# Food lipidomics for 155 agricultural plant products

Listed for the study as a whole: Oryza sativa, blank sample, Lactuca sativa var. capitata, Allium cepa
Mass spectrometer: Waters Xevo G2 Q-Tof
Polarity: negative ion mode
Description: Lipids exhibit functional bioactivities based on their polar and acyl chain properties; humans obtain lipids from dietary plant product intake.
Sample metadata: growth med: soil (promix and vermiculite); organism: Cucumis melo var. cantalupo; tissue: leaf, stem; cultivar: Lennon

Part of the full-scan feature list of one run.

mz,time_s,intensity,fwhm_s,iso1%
889.6302,362,5.4e2,3,-
846.6542,362,4.2e2,5,-
869.6017,362,3.7e2,4,-
1045.7109,362,3.4e2,3,-
954.5132,362,2.5e2,4,-
939.5552,362,2.3e2,2,-
840.6431,363,5.7e2,3,-
923.6972,363,3.7e2,4,-
849.6157,363,3.3e2,4,-
545.5242,363,3.1e2,2,-
187.9410,363,2.5e2,2,-
652.5102,363,2.2e2,4,-
134.0391,363,2.2e2,12,-
926.5539,363,5.1e2,4,63
514.4971,364,3.3e2,5,-
895.6235,364,2.6e2,4,-
974.5692,364,1.9e2,7,-
894.6311,364,5.2e2,6,-
984.7431,364,3.1e2,7,-
883.6737,364,2.0e2,4,-
868.5967,365,5.2e2,3,-
670.4371,365,1.9e2,5,-
951.5029,365,1.9e2,5,-
517.4627,365,5.1e2,4,-
1013.5730,365,2.8e2,3,-
137.0374,365,2.4e2,5,-
187.9453,365,1.9e2,5,-
842.5972,366,2.3e2,4,-
671.4587,366,4.6e2,6,-
731.6376,366,2.4e2,3,-
1441.9033,366,2.1e2,4,-
704.6130,367,7.0e2,4,-
509.4903,367,4.8e2,5,-
928.5685,367,3.7e2,4,-
1031.7432,367,3.0e2,3,-
703.6253,367,6.6e2,4,-
957.7229,367,2.7e2,3,78
811.6246,367,2.2e2,2,58
666.6372,368,6.2e2,3,-
843.5860,368,1.9e2,3,-
